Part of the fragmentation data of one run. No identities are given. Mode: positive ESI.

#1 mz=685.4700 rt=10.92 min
mz	Rel. Int.
86.100	0.751
87.104	0.060
132.106	0.023
154.164	0.057
156.109	0.023
183.117	0.137
185.170	0.119
187.113	0.058
199.187	1.000
200.187	0.164
201.131	0.702
202.128	0.049
212.098	0.023
213.162	0.029
213.182	0.023
215.107	0.094
226.205	0.029
227.182	0.652
228.186	0.086
229.114	0.051
229.128	0.255
245.193	0.051
253.237	0.047
267.252	0.086
282.189	0.052
296.203	0.107
314.216	0.024
328.195	0.285
329.194	0.053
330.760	0.038
342.211	0.105
360.223	0.046
396.267	0.059
413.272	0.040
441.280	0.042
442.284	0.025

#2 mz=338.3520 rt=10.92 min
mz	Rel. Int.
67.062	0.051
69.073	0.379
71.091	0.130
72.083	0.070
77.041	0.108
78.050	0.092
79.059	0.167
81.074	0.526
82.079	0.168
83.051	0.198
83.090	1.000
85.104	0.194
91.049	0.154
91.056	0.119
91.061	0.113
93.073	0.646
95.091	0.553
97.068	0.436
97.105	0.824
98.072	0.053
107.090	0.416
108.100	0.064
109.110	0.167
111.086	0.222
111.119	0.266
114.096	0.359
121.106	0.242
123.113	0.053
128.114	0.084
133.111	0.086
135.122	0.145
157.110	0.053
163.156	0.082
179.077	0.139
198.196	0.055
222.217	0.053

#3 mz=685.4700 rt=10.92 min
mz	Rel. Int.
72.085	0.031
86.101	0.583
87.106	0.023
138.083	0.026
141.104	0.021
154.166	0.083
155.120	0.022
183.122	0.050
183.196	0.020
185.163	0.066
186.172	0.048
187.113	0.051
199.187	1.000
200.190	0.053
201.131	0.519
202.132	0.035
213.165	0.056
215.110	0.104
227.181	0.648
228.186	0.063
229.123	0.217
245.196	0.046
267.254	0.072
282.191	0.025
295.237	0.022
296.203	0.026
297.186	0.035
308.243	0.028
324.186	0.020
326.250	0.033
328.194	0.166
329.206	0.045
342.215	0.075
360.215	0.025
395.273	0.031
441.285	0.031

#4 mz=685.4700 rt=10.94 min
mz	Rel. Int.
72.085	0.030
86.100	0.688
87.104	0.030
132.107	0.027
140.146	0.043
142.092	0.026
154.165	0.120
155.124	0.022
165.109	0.024
183.117	0.064
185.172	0.085
187.117	0.033
199.188	1.000
200.189	0.100
201.130	0.535
201.191	0.027
202.134	0.061
213.167	0.053
215.112	0.109
227.181	0.609
229.126	0.096
245.197	0.049
253.238	0.045
267.251	0.101
281.233	0.050
282.191	0.030
295.250	0.037
296.201	0.058
300.182	0.034
328.196	0.166
329.199	0.046
342.213	0.130
394.317	0.023
395.270	0.028
413.294	0.022
441.279	0.065

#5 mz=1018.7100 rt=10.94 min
mz	Rel. Int.
84.049	0.255
86.101	1.000
130.054	0.172
183.119	0.256
185.172	0.230
197.135	0.153
199.185	0.357
227.184	0.298
245.200	0.164
282.188	0.248
283.207	0.249
296.206	0.321
306.246	0.320
324.271	0.193
328.196	0.214
334.245	0.557
342.212	0.164
352.259	0.655
353.260	0.146
362.216	0.236
370.271	0.251
395.272	0.628
419.342	0.691
420.334	0.212
437.347	0.283
441.278	0.333
447.331	0.690
448.338	0.153
465.339	0.668
483.357	0.235
508.353	0.383
554.372	0.155
560.420	0.689
578.427	0.233
659.481	0.179
667.455	0.435

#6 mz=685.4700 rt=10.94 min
mz	Rel. Int.
86.100	0.699
87.106	0.037
107.085	0.030
132.105	0.033
140.148	0.034
141.110	0.044
154.166	0.058
155.124	0.039
183.116	0.082
185.170	0.164
186.174	0.040
187.110	0.037
199.186	1.000
200.189	0.100
201.130	0.632
202.133	0.062
213.168	0.052
215.106	0.113
227.182	0.492
227.216	0.038
228.187	0.098
229.125	0.240
245.193	0.103
267.253	0.046
281.233	0.029
295.248	0.042
296.204	0.039
297.188	0.033
300.189	0.027
328.196	0.206
329.197	0.079
342.211	0.085
350.248	0.029
413.282	0.043
441.284	0.055
526.366	0.032

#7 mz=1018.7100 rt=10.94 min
mz	Rel. Int.
86.101	0.881
130.053	0.219
185.172	0.177
197.133	0.162
199.188	0.247
213.166	0.143
223.213	0.151
227.178	0.197
240.240	0.125
253.238	0.147
295.250	0.125
296.208	0.380
306.252	0.280
328.198	0.272
334.245	0.535
342.205	0.141
352.259	1.000
370.265	0.290
395.277	0.288
396.272	0.160
409.290	0.213
419.339	0.427
420.343	0.142
423.276	0.127
437.344	0.198
441.279	0.333
447.331	0.681
465.347	0.664
466.343	0.131
508.359	0.224
532.416	0.172
554.371	0.245
560.423	0.275
667.449	0.365
774.506	0.138
1018.707	0.142

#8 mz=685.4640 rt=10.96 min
mz	Rel. Int.
72.085	0.028
86.099	0.670
87.104	0.035
140.142	0.021
142.094	0.025
154.167	0.066
183.116	0.113
185.171	0.127
187.111	0.053
199.188	1.000
200.190	0.095
201.130	0.609
202.134	0.035
213.164	0.071
215.110	0.140
227.183	0.585
228.188	0.051
229.127	0.160
230.128	0.060
245.188	0.051
253.241	0.029
267.248	0.061
281.233	0.029
282.184	0.062
296.202	0.020
314.216	0.030
326.259	0.032
328.194	0.200
342.208	0.065
394.324	0.027
395.274	0.042
441.282	0.052
652.603	0.021

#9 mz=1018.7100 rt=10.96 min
mz	Rel. Int.
84.050	0.328
86.100	1.000
130.056	0.234
154.052	0.157
183.113	0.249
185.172	0.296
199.185	0.387
201.129	0.158
211.112	0.197
223.214	0.253
227.185	0.383
255.174	0.182
282.190	0.621
296.206	0.744
306.250	0.338
325.195	0.190
328.207	0.296
334.246	0.658
342.210	0.292
352.257	1.000
353.258	0.242
370.271	0.246
380.224	0.187
395.276	0.457
419.334	0.495
420.337	0.209
437.347	0.298
447.331	0.932
448.331	0.261
465.348	0.708
466.346	0.166
554.370	0.296
560.424	0.544
561.420	0.231
578.427	0.275
667.455	0.517

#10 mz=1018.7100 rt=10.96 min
mz	Rel. Int.
86.101	0.942
130.054	0.183
183.114	0.298
185.171	0.480
199.186	0.543
227.180	0.265
253.236	0.224
279.179	0.195
282.187	0.319
296.207	0.487
306.256	0.531
324.197	0.189
325.180	0.159
328.189	0.187
334.248	0.542
352.259	1.000
370.272	0.242
380.236	0.176
395.277	0.561
396.260	0.175
409.289	0.281
419.339	0.698
420.339	0.156
437.345	0.233
441.282	0.354
447.331	0.687
447.355	0.259
448.332	0.240
465.347	0.476
508.365	0.159
554.376	0.185
560.419	0.334
561.420	0.218
578.432	0.167
667.438	0.378
667.482	0.163

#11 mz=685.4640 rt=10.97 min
mz	Rel. Int.
72.083	0.056
86.101	0.727
87.101	0.060
154.166	0.091
183.121	0.106
185.170	0.219
187.111	0.074
199.187	1.000
200.193	0.108
201.129	0.568
202.136	0.040
202.233	0.025
213.169	0.147
215.107	0.083
227.183	0.565
228.178	0.028
229.124	0.123
245.191	0.082
253.238	0.061
267.254	0.146
283.174	0.026
295.246	0.132
296.201	0.051
297.190	0.034
325.189	0.032
326.248	0.029
328.194	0.240
342.211	0.091
350.255	0.034
394.310	0.028
395.272	0.105
396.257	0.026
413.289	0.032
441.281	0.048
526.375	0.026
556.365	0.026

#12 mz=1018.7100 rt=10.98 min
mz	Rel. Int.
84.049	0.244
86.100	0.978
183.121	0.315
185.169	0.335
199.187	0.335
211.114	0.136
213.167	0.159
227.180	0.260
253.233	0.136
267.254	0.165
279.172	0.136
282.189	0.284
296.206	0.474
306.242	0.150
328.191	0.151
334.244	0.455
342.214	0.325
352.256	1.000
370.264	0.156
380.234	0.210
395.276	0.580
419.340	0.619
420.339	0.169
441.276	0.157
447.332	0.885
448.326	0.211
465.341	0.484
466.350	0.157
483.352	0.157
532.433	0.151
554.369	0.470
560.417	0.548
578.433	0.216
579.447	0.162
667.471	0.155
1018.695	0.195

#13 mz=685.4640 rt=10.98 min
mz	Rel. Int.
86.101	0.669
87.101	0.028
132.107	0.044
141.107	0.027
154.162	0.064
155.121	0.028
166.094	0.055
169.098	0.048
183.120	0.140
185.171	0.147
187.115	0.057
199.187	1.000
200.189	0.157
201.130	0.764
202.132	0.041
213.170	0.069
215.110	0.131
227.181	0.722
228.183	0.064
229.126	0.188
245.194	0.056
256.227	0.040
267.253	0.063
283.172	0.042
295.245	0.037
296.204	0.111
314.215	0.025
325.185	0.047
326.252	0.041
328.197	0.291
329.197	0.034
342.212	0.111
395.274	0.048
413.286	0.027
439.271	0.027
441.288	0.073

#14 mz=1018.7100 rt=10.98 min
mz	Rel. Int.
86.101	0.751
130.056	0.299
183.118	0.317
185.175	0.174
197.134	0.282
199.185	0.256
213.165	0.263
223.209	0.254
227.181	0.617
243.135	0.342
282.187	0.601
283.210	0.330
296.204	0.499
306.251	0.322
321.188	0.223
324.199	0.256
328.197	0.494
334.246	0.767
352.254	0.675
352.274	0.220
370.270	0.233
395.276	0.658
409.292	0.203
419.336	0.561
420.340	0.305
437.284	0.179
437.351	0.263
447.332	1.000
465.346	0.573
508.359	0.193
532.422	0.268
550.418	0.198
554.362	0.252
560.419	0.413
578.420	0.357
667.451	0.528

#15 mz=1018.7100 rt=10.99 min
mz	Rel. Int.
84.046	0.214
86.101	1.000
130.059	0.171
185.168	0.183
197.134	0.280
199.181	0.196
201.133	0.319
227.183	0.265
255.180	0.204
282.182	0.280
296.207	0.401
306.251	0.250
324.201	0.227
324.262	0.175
328.197	0.213
334.244	0.765
342.208	0.376
352.252	0.554
353.255	0.178
362.211	0.212
370.263	0.194
395.276	0.496
396.273	0.234
409.291	0.190
419.337	0.499
423.272	0.196
437.341	0.275
441.277	0.187
447.337	0.810
465.343	0.434
508.363	0.182
554.374	0.208
560.419	0.233
561.426	0.191
578.433	0.243
667.454	0.449

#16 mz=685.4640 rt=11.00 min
mz	Rel. Int.
72.084	0.036
86.101	0.584
132.106	0.028
141.109	0.044
154.167	0.073
155.124	0.027
169.103	0.032
183.116	0.119
185.168	0.140
187.115	0.070
188.115	0.030
199.186	1.000
200.192	0.069
201.130	0.458
202.130	0.027
213.164	0.099
215.108	0.091
216.109	0.029
227.184	0.501
228.185	0.045
229.125	0.172
245.197	0.073
253.241	0.034
267.252	0.025
295.249	0.052
296.209	0.062
297.207	0.035
314.216	0.024
325.179	0.046
328.197	0.185
329.203	0.053
342.214	0.078
396.240	0.042
441.279	0.041
442.286	0.042
455.281	0.034

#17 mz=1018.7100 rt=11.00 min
mz	Rel. Int.
86.101	0.845
183.113	0.356
185.169	0.400
197.135	0.155
199.185	0.292
201.128	0.145
227.183	0.321
243.141	0.168
249.129	0.170
253.232	0.181
283.207	0.204
296.207	0.388
297.200	0.171
306.254	0.251
324.198	0.275
328.195	0.144
334.248	0.559
335.250	0.203
338.216	0.169
352.256	0.675
370.263	0.199
395.276	0.653
396.268	0.146
409.295	0.253
419.341	0.447
423.269	0.155
437.285	0.152
437.343	0.223
441.280	0.339
447.334	1.000
465.348	0.540
554.363	0.162
560.417	0.290
561.422	0.258
667.445	0.222
693.452	0.165

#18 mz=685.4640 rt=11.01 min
mz	Rel. Int.
72.084	0.037
86.100	0.692
87.104	0.045
154.161	0.062
183.117	0.055
185.172	0.115
199.186	1.000
200.187	0.084
201.130	0.515
201.194	0.021
202.130	0.045
213.168	0.089
214.171	0.036
215.108	0.069
227.183	0.555
227.251	0.021
228.183	0.046
229.123	0.177
230.123	0.047
245.194	0.107
253.235	0.048
255.165	0.035
267.252	0.053
282.194	0.038
328.194	0.162
329.202	0.053
342.204	0.032
360.214	0.025
396.260	0.027
441.285	0.049

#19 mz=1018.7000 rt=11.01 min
mz	Rel. Int.
84.049	0.246
86.102	0.665
183.119	0.216
185.170	0.244
197.136	0.318
199.187	0.373
201.134	0.212
213.170	0.239
223.213	0.265
227.182	0.196
263.220	0.173
282.188	0.301
296.206	0.540
306.253	0.384
311.208	0.177
324.201	0.223
324.261	0.208
325.188	0.400
328.198	0.179
334.247	0.385
342.209	0.255
352.261	1.000
380.223	0.213
395.274	0.612
396.276	0.202
419.335	0.583
437.278	0.198
437.348	0.348
441.283	0.259
447.331	0.825
448.331	0.182
465.339	0.245
554.363	0.199
560.426	0.445
578.429	0.475
667.436	0.307

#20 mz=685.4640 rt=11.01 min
mz	Rel. Int.
72.083	0.060
86.100	0.748
132.109	0.024
140.149	0.032
141.108	0.050
154.167	0.099
156.107	0.024
183.104	0.026
183.116	0.090
184.126	0.024
185.169	0.176
186.174	0.031
187.116	0.033
199.187	1.000
200.190	0.151
201.129	0.584
202.135	0.026
213.168	0.038
215.111	0.111
227.182	0.539
228.187	0.077
229.121	0.260
230.126	0.042
245.194	0.088
253.232	0.062
267.255	0.048
268.264	0.042
295.239	0.025
296.201	0.063
326.251	0.031
328.195	0.185
329.197	0.034
342.204	0.054
395.276	0.048
455.299	0.021
458.117	0.023

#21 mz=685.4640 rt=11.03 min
mz	Rel. Int.
72.085	0.035
86.100	0.633
87.105	0.041
154.167	0.072
183.114	0.103
185.169	0.114
185.196	0.025
198.922	0.024
199.187	1.000
200.188	0.059
201.129	0.561
202.131	0.021
213.164	0.073
214.172	0.023
215.111	0.075
227.182	0.568
228.184	0.056
229.126	0.141
245.197	0.067
253.235	0.044
267.251	0.075
282.188	0.027
296.205	0.086
296.260	0.021
297.212	0.026
326.256	0.040
328.198	0.160
329.199	0.051
342.210	0.064
394.326	0.029
395.283	0.025
410.297	0.020
413.279	0.023
441.283	0.026
442.271	0.022

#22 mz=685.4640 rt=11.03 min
mz	Rel. Int.
86.100	0.740
87.103	0.030
154.164	0.083
155.122	0.025
169.100	0.040
183.116	0.155
185.170	0.146
187.108	0.031
199.187	1.000
200.190	0.128
201.129	0.530
207.115	0.021
213.166	0.105
215.109	0.104
216.120	0.024
227.182	0.429
228.179	0.023
228.193	0.032
229.122	0.112
245.194	0.110
267.252	0.119
281.236	0.047
282.190	0.041
283.178	0.031
295.245	0.045
296.208	0.058
296.250	0.024
297.191	0.053
328.195	0.220
342.213	0.060
395.275	0.054
441.284	0.045
442.285	0.055
455.299	0.023
526.366	0.036

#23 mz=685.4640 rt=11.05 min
mz	Rel. Int.
86.100	0.646
87.103	0.053
138.101	0.031
141.104	0.022
154.162	0.089
155.126	0.038
183.119	0.092
185.171	0.124
187.111	0.043
199.187	1.000
200.190	0.156
201.129	0.391
202.129	0.037
213.166	0.056
215.109	0.053
216.104	0.022
227.183	0.610
228.186	0.093
229.125	0.150
245.193	0.098
267.253	0.054
282.183	0.020
295.251	0.063
297.194	0.050
300.192	0.020
308.247	0.027
314.142	0.024
328.196	0.193
329.199	0.029
342.213	0.089
395.278	0.030
441.272	0.055

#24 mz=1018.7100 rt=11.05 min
mz	Rel. Int.
84.047	0.213
86.100	0.715
154.167	0.158
183.121	0.348
185.174	0.327
197.129	0.385
199.188	0.266
211.112	0.186
223.214	0.169
227.185	0.410
282.193	0.244
296.206	0.522
306.249	0.258
328.199	0.284
334.244	0.567
342.204	0.250
352.256	1.000
353.259	0.151
370.266	0.247
395.276	0.548
396.260	0.224
419.336	0.419
420.333	0.192
423.269	0.238
441.277	0.195
447.329	0.689
448.337	0.162
465.344	0.622
466.350	0.165
508.355	0.228
554.379	0.164
560.421	0.358
578.430	0.244
621.441	0.195
659.522	0.146
667.459	0.346

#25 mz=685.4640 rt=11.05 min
mz	Rel. Int.
86.101	0.795
87.105	0.057
132.106	0.042
141.105	0.054
143.120	0.036
154.164	0.083
156.109	0.036
157.109	0.033
183.118	0.190
185.169	0.164
187.113	0.069
199.188	1.000
200.191	0.144
201.129	0.693
213.165	0.079
215.105	0.086
216.116	0.037
227.182	0.761
229.124	0.219
245.191	0.128
253.230	0.071
267.247	0.092
281.233	0.057
283.164	0.031
285.159	0.046
296.217	0.110
300.196	0.046
325.185	0.031
326.254	0.063
328.193	0.263
329.196	0.032
342.214	0.083
395.277	0.031
396.239	0.040
396.271	0.071
441.280	0.078

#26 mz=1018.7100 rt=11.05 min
mz	Rel. Int.
86.099	1.000
183.120	0.197
185.172	0.426
199.187	0.375
249.130	0.221
267.249	0.161
282.189	0.231
283.205	0.283
296.205	0.717
306.254	0.210
324.202	0.256
324.261	0.240
325.183	0.157
328.197	0.322
334.244	0.736
335.248	0.193
352.258	0.918
370.266	0.256
395.276	0.959
419.335	0.870
420.353	0.146
437.349	0.359
441.286	0.356
447.328	0.730
448.331	0.206
465.341	0.754
466.343	0.269
483.351	0.225
509.348	0.178
532.415	0.250
546.373	0.296
554.379	0.424
560.417	0.339
561.425	0.176
578.426	0.302
667.457	0.683

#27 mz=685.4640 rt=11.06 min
mz	Rel. Int.
86.101	0.648
87.103	0.029
141.109	0.032
154.155	0.022
154.170	0.035
155.121	0.066
183.117	0.067
185.173	0.100
199.187	1.000
200.185	0.157
200.201	0.037
201.130	0.437
202.133	0.081
212.102	0.038
213.167	0.070
215.109	0.073
227.182	0.537
228.187	0.028
229.125	0.109
230.129	0.034
245.193	0.070
253.234	0.055
255.173	0.040
267.251	0.119
281.228	0.031
295.247	0.034
296.206	0.042
296.251	0.022
297.204	0.022
326.253	0.024
328.193	0.224
342.211	0.085
343.197	0.029
395.277	0.043
396.269	0.068
461.516	0.025

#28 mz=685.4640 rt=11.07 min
mz	Rel. Int.
86.100	0.710
87.103	0.082
143.123	0.036
154.163	0.065
155.165	0.031
166.096	0.028
183.118	0.123
185.168	0.100
186.175	0.028
187.117	0.028
199.187	1.000
200.189	0.082
201.128	0.577
213.167	0.066
214.169	0.033
215.108	0.090
227.184	0.493
228.188	0.086
229.126	0.095
230.125	0.048
245.192	0.109
253.235	0.048
255.185	0.036
257.291	0.034
267.247	0.100
281.226	0.036
295.246	0.056
296.204	0.030
328.196	0.202
342.211	0.095
395.270	0.035
395.290	0.030
396.256	0.077
413.281	0.051
441.287	0.050
442.282	0.029

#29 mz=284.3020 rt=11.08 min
mz	Rel. Int.
55.058	0.038
58.073	0.033
70.075	0.037
71.091	0.034
72.083	0.038
74.064	0.366
77.043	0.033
79.055	0.041
81.074	0.114
86.061	0.044
86.112	0.080
88.079	1.000
89.081	0.075
91.063	0.041
93.076	0.238
95.087	0.086
96.091	0.034
97.100	0.201
97.128	0.035
100.079	0.035
102.096	0.396
103.104	0.035
111.086	0.060
114.089	0.124
116.109	0.113
117.107	0.034
144.150	0.041
153.077	0.046
157.111	0.064
158.155	0.037
168.101	0.037
172.169	0.061
200.210	0.076
211.158	0.041
214.128	0.037
284.301	0.665

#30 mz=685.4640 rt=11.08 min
mz	Rel. Int.
72.083	0.021
86.100	0.790
154.165	0.072
155.012	0.023
183.121	0.078
185.170	0.162
187.112	0.073
199.186	1.000
200.188	0.103
201.130	0.527
202.128	0.025
212.103	0.024
213.166	0.066
215.109	0.137
223.150	0.026
227.182	0.754
228.187	0.111
229.125	0.179
231.125	0.021
245.192	0.102
256.178	0.026
267.254	0.126
281.219	0.055
282.188	0.033
295.242	0.027
296.207	0.094
328.196	0.252
329.184	0.022
342.215	0.084
360.234	0.028
394.318	0.029
395.273	0.021
396.249	0.027
413.265	0.029
441.282	0.045

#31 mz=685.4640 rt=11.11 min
mz	Rel. Int.
72.086	0.048
86.100	0.610
87.101	0.026
143.124	0.025
154.165	0.056
169.099	0.037
183.116	0.082
185.019	0.025
185.171	0.253
186.171	0.036
199.187	1.000
200.187	0.057
201.129	0.619
213.163	0.071
215.108	0.135
227.181	0.702
228.183	0.079
229.127	0.086
245.190	0.051
253.232	0.036
267.252	0.102
268.256	0.030
283.186	0.026
295.246	0.060
296.200	0.046
297.207	0.028
298.189	0.037
328.195	0.218
329.197	0.050
342.207	0.107
346.204	0.037
350.262	0.028
441.292	0.049
455.298	0.029
471.083	0.026
538.452	0.035

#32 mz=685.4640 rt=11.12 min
mz	Rel. Int.
72.086	0.052
86.101	0.629
87.104	0.040
132.107	0.044
141.113	0.034
151.146	0.039
154.164	0.135
155.121	0.064
169.105	0.040
183.121	0.153
185.169	0.157
187.111	0.039
199.187	1.000
200.188	0.156
201.131	0.630
209.169	0.040
213.170	0.086
215.108	0.088
227.182	0.669
229.126	0.257
229.189	0.032
230.134	0.081
245.194	0.082
282.187	0.034
282.234	0.033
295.248	0.056
296.210	0.041
297.285	0.055
328.198	0.227
329.190	0.034
342.212	0.064
360.228	0.066
395.282	0.100
396.272	0.063
441.290	0.031
569.209	0.041

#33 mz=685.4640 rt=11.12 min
mz	Rel. Int.
72.085	0.059
86.101	0.779
87.107	0.085
140.149	0.038
154.160	0.098
155.124	0.041
169.106	0.032
183.119	0.154
185.172	0.167
187.111	0.066
199.186	1.000
200.188	0.157
201.130	0.803
202.137	0.054
211.108	0.042
213.167	0.061
215.109	0.216
227.182	0.530
228.184	0.038
229.125	0.129
245.196	0.071
253.242	0.031
267.254	0.046
295.245	0.131
328.192	0.208
329.195	0.096
342.209	0.089
356.204	0.053
371.720	0.032
393.039	0.031
395.283	0.090
396.276	0.041
413.287	0.041
481.823	0.043
509.357	0.033
526.371	0.040

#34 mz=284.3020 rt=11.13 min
mz	Rel. Int.
69.071	0.042
71.089	0.200
72.046	0.049
74.064	0.266
77.047	0.042
79.054	0.040
79.061	0.047
81.073	0.042
83.087	0.087
84.089	0.042
85.069	0.057
87.079	0.054
88.081	1.000
89.084	0.095
92.066	0.073
93.076	0.120
95.052	0.066
95.089	0.189
96.102	0.047
97.108	0.056
99.086	0.045
102.096	0.328
106.091	0.090
107.098	0.056
116.116	0.231
130.130	0.106
142.179	0.050
144.151	0.071
200.211	0.078
210.022	0.052
211.002	0.066
214.228	0.087
224.908	0.043
250.990	0.045
272.954	0.045
284.302	0.520

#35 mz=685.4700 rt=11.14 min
mz	Rel. Int.
72.085	0.035
86.100	0.500
132.105	0.025
141.117	0.022
154.165	0.034
155.167	0.023
183.119	0.142
185.136	0.021
185.172	0.077
199.186	1.000
200.188	0.089
201.129	0.398
202.134	0.055
213.166	0.072
215.108	0.072
227.183	0.429
228.177	0.041
228.189	0.057
229.126	0.124
251.178	0.055
267.254	0.091
279.178	0.022
282.189	0.037
296.205	0.042
297.198	0.027
308.223	0.026
325.184	0.037
326.251	0.025
328.197	0.236
342.209	0.129
360.213	0.072
395.259	0.029
396.254	0.039
442.267	0.028
509.348	0.041
546.039	0.030

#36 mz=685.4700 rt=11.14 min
mz	Rel. Int.
72.085	0.049
86.100	0.472
126.126	0.025
132.108	0.023
141.105	0.042
154.163	0.098
166.085	0.023
183.118	0.092
185.172	0.098
187.111	0.035
199.188	1.000
200.185	0.034
201.129	0.333
202.130	0.050
213.168	0.045
215.109	0.074
227.181	0.499
228.189	0.068
229.123	0.209
245.195	0.123
247.106	0.026
253.228	0.034
267.262	0.029
283.169	0.022
295.256	0.021
296.214	0.062
297.289	0.054
320.900	0.024
328.192	0.177
329.191	0.025
342.214	0.035
396.271	0.044
441.282	0.066
446.127	0.023
448.166	0.028

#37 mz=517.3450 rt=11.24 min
mz	Rel. Int.
72.084	0.058
84.049	0.294
86.100	1.000
87.105	0.044
95.089	0.032
102.059	0.169
109.104	0.033
130.059	0.033
132.108	0.044
135.121	0.034
138.095	0.026
141.108	0.044
154.165	0.122
156.105	0.032
170.122	0.051
183.119	0.091
185.172	0.086
187.111	0.029
199.187	0.309
200.187	0.051
201.130	0.273
202.133	0.041
213.167	0.063
223.211	0.029
227.183	0.172
228.185	0.041
229.127	0.075
240.241	0.076
245.197	0.030
267.250	0.037
296.204	0.028
328.198	0.058
342.210	0.036
352.254	0.038
370.267	0.061
517.342	0.071

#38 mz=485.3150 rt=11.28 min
mz	Rel. Int.
79.059	0.113
94.079	0.041
95.090	0.051
105.077	0.112
107.083	0.041
119.087	0.046
135.121	0.085
138.094	0.044
141.078	0.099
154.092	0.069
155.089	0.131
157.049	0.046
171.119	0.046
184.802	0.044
199.157	0.051
255.110	0.059
255.236	0.085
261.198	0.059
304.010	0.050
326.983	0.080
342.250	0.122
371.249	0.069
371.268	0.043
372.248	0.051
382.659	0.069
390.079	0.055
391.085	0.044
395.336	0.051
423.275	0.043
423.323	0.149
424.318	0.044
436.941	0.048
443.152	0.046
455.083	0.043
467.315	0.046
485.315	1.000

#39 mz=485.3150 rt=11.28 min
mz	Rel. Int.
81.078	0.053
91.053	0.060
97.016	0.074
101.116	0.056
105.069	0.130
119.093	0.060
120.092	0.067
133.107	0.062
141.075	0.058
145.108	0.111
159.079	0.086
165.056	0.137
167.962	0.137
173.106	0.065
181.109	0.116
182.118	0.060
226.190	0.056
229.095	0.120
239.091	0.065
255.145	0.067
292.190	0.056
293.233	0.109
301.153	0.090
305.996	0.056
353.155	0.060
361.214	0.076
361.232	0.076
371.237	0.329
373.205	0.056
384.955	0.120
384.981	0.060
402.246	0.069
443.162	0.065
443.346	0.123
467.333	0.056
485.318	1.000

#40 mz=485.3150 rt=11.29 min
mz	Rel. Int.
79.065	0.059
80.065	0.061
81.077	0.059
91.054	0.099
107.052	0.175
117.071	0.168
119.090	0.059
131.095	0.121
133.068	0.118
133.105	0.059
134.109	0.061
142.083	0.083
145.103	0.135
146.061	0.090
147.079	0.092
147.093	0.083
183.120	0.066
204.139	0.066
212.157	0.064
227.066	0.071
265.095	0.080
283.178	0.085
295.160	0.111
349.038	0.066
361.225	0.109
371.238	0.125
390.085	0.130
416.823	0.078
424.318	0.104
441.332	0.151
441.990	0.073
443.149	0.142
447.335	0.106
456.032	0.083
460.018	0.069
485.313	1.000
